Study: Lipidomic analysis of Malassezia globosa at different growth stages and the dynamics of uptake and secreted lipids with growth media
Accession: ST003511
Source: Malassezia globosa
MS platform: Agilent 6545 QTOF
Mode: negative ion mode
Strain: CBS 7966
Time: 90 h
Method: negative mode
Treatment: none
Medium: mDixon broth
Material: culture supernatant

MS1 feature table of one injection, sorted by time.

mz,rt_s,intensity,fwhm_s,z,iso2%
132.013,910,2.2e3,10,-,-
128.002,910,1.6e3,3,-,-
161.011,910,9.9e2,4,-,-
458.318,910,9.5e2,6,-,-
239.060,910,1.3e3,1,-,-
565.380,910,9.5e2,6,1,-
246.026,910,1.8e3,8,-,-
607.461,911,9.4e2,9,-,-
190.019,911,1.9e3,7,-,-
128.999,911,1.7e3,6,-,-
221.023,911,1.0e3,5,-,-
118.997,912,1.1e3,9,-,-
104.021,912,9.8e2,4,-,-
129.021,912,2.2e3,7,-,-
429.304,912,1.1e3,14,-,-
148.008,913,1.7e3,3,-,-
501.306,913,1.1e3,12,-,-
186.007,913,2.4e3,4,-,-
502.323,913,9.7e2,19,-,-
247.025,914,1.4e3,11,-,-
146.012,915,1.9e3,6,-,-
206.014,915,1.5e3,3,-,-
230.014,915,1.2e3,7,-,-
247.024,915,1.1e3,6,-,-
129.002,916,1.1e3,4,-,-
235.023,917,1.3e3,4,-,-
116.025,917,1.0e3,12,-,-
161.005,918,1.3e3,10,-,-
174.024,918,1.3e3,2,-,-
231.015,918,1.3e3,7,-,-
335.013,919,9.9e2,11,-,-
193.011,919,9.6e2,3,-,-
170.833,921,1.3e3,7,-,-
163.004,922,9.4e2,16,-,-
221.025,924,1.5e3,2,-,-
160.009,924,1.4e3,5,-,-
247.063,924,9.5e2,3,-,-
246.065,925,1.3e3,3,-,-
245.030,925,1.1e3,1,-,-
233.029,925,9.5e2,13,-,-
201.056,926,9.5e2,9,-,-
177.002,926,1.6e3,6,-,-
262.039,926,1.2e3,3,-,-
471.382,927,1.1e3,4,-,-
132.867,927,1.6e3,5,-,-
220.027,930,1.3e3,4,-,-
128.999,930,1.7e3,3,-,-
182.988,931,1.2e3,8,-,-
102.005,931,1.4e3,3,-,-
339.330,931,9.8e2,3,-,-
159.022,932,1.0e3,4,-,-
218.053,932,1.2e3,3,-,-
560.333,933,1.1e3,16,-,-
163.004,933,9.6e2,3,-,-
505.318,934,9.7e2,5,-,-
284.269,935,1.5e3,7,-,-
231.015,935,1.1e3,3,-,-
461.331,935,1.1e3,7,-,-
207.010,935,1.6e3,5,-,-
247.062,936,1.7e3,9,-,-
129.002,936,1.0e3,3,-,-
218.015,936,1.0e3,5,-,-
265.149,936,9.4e2,9,-,-
250.020,937,9.4e2,4,-,-
189.022,937,1.2e3,23,-,-
255.233,938,1.3e3,2,-,-
957.969,938,9.5e2,17,-,-
159.022,938,9.8e2,6,-,-
158.026,939,1.0e3,4,-,-
162.007,939,9.7e2,5,-,-
105.017,939,1.4e3,5,-,-
1241.282,939,1.1e3,6,-,-
239.060,940,1.8e3,4,-,-
223.029,940,1.0e3,6,-,-
502.324,940,9.9e2,13,-,-
165.041,940,1.3e3,2,-,-
1243.283,940,1.3e3,3,1,-
176.020,940,1.2e3,8,-,-
104.001,941,1.3e3,2,-,-
313.079,941,1.2e3,4,-,-
118.996,941,1.0e3,5,-,-
1242.282,942,9.6e2,5,-,-
247.026,943,1.1e3,3,-,-
173.028,943,9.9e2,4,-,-
134.895,943,9.8e2,22,-,-
1153.266,945,1.6e3,6,-,-
129.002,945,1.4e3,4,-,-
1154.266,946,1.7e3,5,1,54
129.021,947,2.0e3,4,-,-
429.286,947,9.9e2,11,-,-
219.049,948,1.9e3,6,-,-
123.902,949,1.3e3,5,-,-
128.999,949,1.2e3,8,-,-
472.314,949,1.1e3,9,-,-
490.321,949,1.1e3,13,-,-
159.022,949,1.1e3,4,-,-
142.925,950,1.3e3,3,-,-
173.010,950,1.3e3,6,-,-
335.013,950,1.4e3,4,-,-
219.028,951,1.6e3,6,-,-
233.030,952,1.0e3,6,-,-
175.874,952,1.0e3,4,-,-
657.395,952,2.3e3,7,1,-
116.026,953,1.1e3,4,-,-
1107.277,954,9.6e2,4,-,-
118.997,955,1.0e3,4,-,-
461.329,956,1.0e3,6,-,-
172.831,957,1.3e3,7,-,-
104.020,958,1.2e3,3,-,-
129.003,959,1.1e3,2,-,-
502.324,959,1.1e3,5,-,-
173.011,960,1.2e3,8,-,-
134.865,960,1.4e3,12,-,-
246.027,961,1.6e3,6,-,-
231.013,962,1.3e3,7,-,-
109.041,963,1.0e3,11,-,-
102.005,963,1.0e3,5,-,-
191.016,963,2.0e3,3,-,-
429.284,964,9.5e2,2,-,-
134.895,965,1.1e3,35,-,-
107.025,965,9.9e2,17,-,-
529.324,965,9.5e2,12,-,-
609.560,965,1.0e3,6,1,-
185.011,965,9.9e2,4,-,-
149.005,966,1.9e3,6,-,-
221.024,967,1.1e3,22,-,-
129.003,967,9.5e2,5,-,-
263.036,967,9.4e2,3,-,-
132.013,968,2.2e3,7,-,-
201.056,968,1.0e3,5,-,-
220.027,968,9.4e2,9,-,-
490.318,970,1.1e3,4,-,-
148.008,970,1.7e3,3,-,-
613.521,970,9.9e2,5,-,-
239.060,971,9.8e2,11,-,-
533.320,972,1.0e3,18,-,-
125.900,972,9.6e2,2,-,-
955.971,973,2.0e3,11,-,-
177.017,973,1.4e3,4,-,-
217.035,973,1.0e3,9,-,-
231.013,974,1.0e3,7,-,-
116.929,975,1.6e3,2,-,-
175.022,978,1.5e3,3,-,-
247.062,978,1.4e3,10,-,-
557.334,978,1.0e3,5,-,-
518.321,979,9.6e2,21,-,-
176.020,980,1.0e3,10,-,-
529.323,980,1.6e3,7,-,-
109.041,980,9.6e2,7,-,-
202.999,981,1.1e3,17,-,-
1065.248,981,1.0e3,3,1,-
502.326,981,1.0e3,1,-,-
173.010,982,1.3e3,4,-,-
247.024,982,1.3e3,4,-,-
490.315,982,9.4e2,11,-,-
176.005,983,1.0e3,25,-,-
129.003,983,1.4e3,5,-,-
335.013,983,1.2e3,5,-,-
142.925,983,1.0e3,3,-,-
429.283,984,1.1e3,4,-,-
104.001,984,1.5e3,6,-,-
145.015,985,9.4e2,5,-,-
161.005,985,1.2e3,12,-,-
123.902,985,1.5e3,2,-,-
561.328,987,9.6e2,9,-,-
221.025,987,9.9e2,6,-,-
116.026,988,1.2e3,1,-,-
175.874,988,1.1e3,10,-,-
501.307,988,1.2e3,11,-,-
490.320,989,1.3e3,15,-,-
461.330,989,1.2e3,9,-,-
1027.867,989,1.0e3,13,-,-
415.321,990,1.3e3,21,-,-
558.332,991,1.9e3,7,-,-
557.335,991,9.7e2,9,-,-
746.615,991,1.9e3,22,-,-
1175.778,991,1.2e3,13,-,-
729.618,992,2.1e3,14,-,-
177.016,992,1.2e3,10,-,-
326.188,992,1.1e3,8,-,-
278.034,992,9.4e2,12,-,-
530.468,992,2.3e3,6,1,-
543.317,992,9.4e2,11,-,-
443.351,993,1.4e3,10,-,-
471.382,993,1.5e3,8,-,-
193.012,993,1.2e3,2,-,-
245.029,993,1.0e3,4,-,-
207.011,994,1.5e3,6,-,-
461.331,995,1.2e3,6,-,-
128.001,996,1.7e3,3,-,-
177.001,996,1.2e3,5,-,-
221.024,996,1.1e3,11,-,-
160.007,996,1.1e3,6,-,-
192.015,996,1.0e3,17,-,-
513.329,997,2.1e3,24,-,-
429.286,998,1.0e3,7,-,-
478.319,998,1.0e3,5,-,-
139.007,999,1.7e3,2,-,-
161.005,999,1.0e3,5,-,-
657.514,999,1.8e3,6,1,-
460.334,999,9.5e2,11,-,-
726.504,1000,1.3e3,7,-,-
129.001,1000,1.7e3,4,-,-
462.314,1000,1.3e3,15,-,-
221.009,1000,1.1e3,7,-,-
177.002,1000,9.9e2,2,-,-
112.007,1000,1.4e3,6,-,-
255.234,1001,1.3e3,4,-,-
1315.303,1001,1.3e3,5,1,109
239.060,1002,2.5e3,6,-,-
313.080,1002,2.0e3,5,-,-
223.029,1002,1.2e3,8,-,-
490.315,1002,9.7e2,5,-,-
165.041,1002,2.1e3,4,-,-
176.020,1004,1.5e3,3,-,-
177.015,1006,1.1e3,7,-,-
532.320,1006,1.4e3,60,-,-
459.315,1007,2.0e3,15,-,-
125.900,1007,1.2e3,8,-,-
246.065,1007,1.1e3,8,-,-
190.019,1007,1.7e3,10,-,-
116.025,1007,9.6e2,9,-,-
533.325,1008,1.1e3,2,-,-
247.024,1008,1.3e3,7,-,-
173.010,1009,1.2e3,4,-,-
159.022,1010,1.6e3,7,-,-
335.013,1011,1.3e3,5,-,-
176.005,1011,1.2e3,5,-,-
235.023,1012,1.3e3,4,-,-
221.024,1012,9.8e2,11,-,-
501.307,1012,1.0e3,19,-,-
233.029,1013,9.5e2,6,-,-
1227.283,1013,1.6e3,5,1,90
186.956,1013,1.3e3,1,-,-
220.027,1013,1.2e3,4,-,-
462.312,1014,1.6e3,5,-,-
490.317,1014,1.3e3,24,-,-
202.999,1014,1.1e3,4,-,-
234.026,1014,1.5e3,7,-,-
501.324,1015,1.3e3,11,-,-
415.323,1015,1.4e3,9,-,-
134.894,1015,1.1e3,19,-,-
418.326,1015,9.6e2,31,-,-
145.048,1015,1.1e3,2,-,-
105.017,1017,1.6e3,15,-,-
162.008,1019,1.2e3,5,-,-
113.003,1019,2.0e3,2,-,-
461.328,1020,1.3e3,3,-,-
191.016,1020,2.3e3,9,-,-
246.027,1020,1.2e3,8,-,-
102.005,1020,1.0e3,10,-,-
337.207,1021,1.4e3,3,-,-
177.016,1022,1.3e3,5,-,-
1183.293,1022,1.1e3,5,-,-
148.008,1023,1.4e3,3,-,-
533.318,1024,1.0e3,2,-,-
326.189,1024,9.7e2,4,-,-
219.009,1025,1.1e3,3,-,-
145.016,1025,9.5e2,3,-,-
161.005,1025,1.1e3,12,-,-
247.025,1026,1.3e3,6,-,-
218.929,1026,2.0e3,2,-,-
218.053,1027,9.5e2,6,-,-
219.049,1027,1.5e3,16,-,-
174.024,1028,1.3e3,8,-,-
255.234,1028,9.8e2,5,-,-
192.015,1028,1.1e3,21,-,-
474.313,1029,1.1e3,9,-,-
415.320,1029,1.2e3,5,-,-
104.021,1029,9.5e2,4,-,-
219.028,1029,1.5e3,8,-,-
123.902,1030,1.3e3,2,-,-
177.002,1030,1.3e3,6,-,-
129.004,1030,1.3e3,3,-,-
428.306,1030,1.2e3,2,-,-
246.064,1031,1.0e3,9,-,-
262.039,1032,9.8e2,3,-,-
459.316,1032,1.8e3,33,-,-
221.024,1032,9.9e2,12,-,-
730.618,1032,9.6e2,7,-,-
112.007,1033,1.2e3,5,-,-
200.059,1033,9.8e2,10,-,-
529.322,1034,1.1e3,11,-,-
560.331,1035,1.1e3,12,-,-
245.029,1035,1.1e3,6,-,-
501.307,1036,1.3e3,5,-,-
246.025,1036,1.2e3,2,-,-
223.029,1037,9.5e2,5,-,-
159.020,1037,1.2e3,5,-,-
216.016,1037,9.6e2,8,-,-
559.329,1038,1.7e3,12,-,-
248.971,1038,1.9e3,31,-,-
490.321,1038,1.0e3,5,-,-
129.004,1039,1.2e3,3,-,-
429.285,1041,9.8e2,11,-,-
161.005,1041,9.7e2,17,-,-
149.005,1042,1.6e3,19,-,-
105.017,1042,1.3e3,12,-,-
134.894,1042,9.9e2,4,-,-
284.269,1042,1.2e3,27,-,-
139.007,1043,1.8e3,15,-,-
193.011,1043,1.6e3,2,-,-
557.369,1043,1.3e3,4,-,-
503.322,1043,1.7e3,6,-,-
219.028,1043,1.3e3,5,-,-
443.320,1044,9.6e2,2,-,-
504.323,1044,9.5e2,4,-,-
182.988,1045,1.4e3,6,-,-
221.024,1045,9.8e2,4,-,-
162.007,1045,9.5e2,10,-,-
530.321,1046,2.5e3,17,-,-
128.001,1046,1.4e3,2,-,-
104.001,1046,1.2e3,7,-,-
247.024,1047,1.1e3,2,-,-
128.999,1047,1.4e3,8,-,-
561.327,1047,9.8e2,19,-,-
461.329,1048,1.3e3,3,-,-
529.464,1048,1.0e3,6,-,-
490.322,1049,1.1e3,7,-,-
175.873,1049,1.3e3,7,-,-
216.015,1049,9.7e2,4,-,-
428.307,1050,1.0e3,6,-,-
418.325,1051,9.5e2,7,-,-
160.009,1051,1.0e3,10,-,-
257.937,1052,1.1e3,4,-,-
475.308,1052,9.8e2,14,-,-
461.331,1052,1.2e3,3,-,-
490.317,1053,1.6e3,10,-,-
501.324,1053,9.6e2,2,-,-
529.324,1053,1.1e3,21,-,-
129.000,1054,1.4e3,5,-,-
533.315,1055,1.1e3,5,-,-
221.008,1055,1.0e3,8,-,-
104.021,1055,1.0e3,4,-,-
429.304,1056,1.9e3,16,-,-
105.017,1056,1.6e3,4,-,-
223.028,1056,1.5e3,9,-,-
1390.320,1057,1.3e3,5,1,79
220.027,1057,1.1e3,6,-,-
239.060,1057,2.2e3,7,-,-
461.330,1057,1.2e3,12,-,-
313.079,1058,2.0e3,5,-,-
474.312,1058,1.1e3,6,-,-
1389.319,1058,1.3e3,5,-,-
116.025,1058,1.0e3,3,-,-
501.306,1058,1.0e3,3,-,-
428.308,1059,1.5e3,3,-,-
175.021,1059,1.2e3,11,-,-
146.012,1060,2.4e3,2,-,-
190.019,1060,1.6e3,15,-,-
145.016,1061,1.2e3,2,-,-
129.002,1062,1.5e3,4,-,-
297.244,1062,9.8e2,3,-,-
637.591,1062,1.1e3,8,-,-
233.030,1063,9.4e2,8,-,-
104.020,1063,9.5e2,4,-,-
128.998,1063,1.5e3,6,-,-
490.314,1064,1.1e3,8,-,-
429.285,1064,9.5e2,10,-,-
161.005,1064,1.1e3,18,-,-
415.317,1065,1.4e3,3,-,-
232.013,1065,1.8e3,12,-,-
730.620,1065,1.4e3,5,1,-
204.997,1065,1.2e3,5,-,-
573.308,1065,9.4e2,6,-,-
501.306,1066,1.3e3,5,-,-
713.623,1066,1.2e3,7,-,-
173.006,1066,1.1e3,5,-,-
443.320,1066,1.0e3,15,-,-
452.295,1068,1.1e3,5,-,-
565.380,1068,9.7e2,45,-,-
415.322,1069,1.6e3,5,-,-
255.234,1069,1.1e3,6,-,-
231.015,1069,1.1e3,2,-,-
247.025,1069,1.0e3,14,-,-
102.005,1069,9.8e2,6,-,-
186.007,1070,2.0e3,4,-,-
187.004,1070,1.9e3,9,-,-
560.332,1071,9.9e2,2,-,-
193.011,1071,9.6e2,12,-,-
163.003,1072,1.5e3,4,-,-
265.149,1072,1.1e3,17,-,-
173.006,1072,9.4e2,3,-,-
1303.302,1072,1.3e3,6,1,57
1301.304,1073,1.2e3,5,1,-
284.268,1076,1.2e3,5,-,-
235.023,1076,1.6e3,4,-,-
461.330,1076,1.4e3,11,-,-
176.020,1076,1.0e3,8,-,-
505.318,1076,9.6e2,6,-,-
118.996,1077,1.6e3,5,-,-
112.007,1078,1.3e3,7,-,-
1271.257,1078,1.1e3,7,1,90
557.335,1078,9.4e2,12,-,-
104.001,1078,1.3e3,2,-,-
247.025,1078,9.5e2,7,-,-
161.004,1079,1.2e3,1,-,-
218.928,1080,1.7e3,38,-,-
129.003,1080,1.4e3,2,-,-
957.969,1080,9.6e2,14,-,-
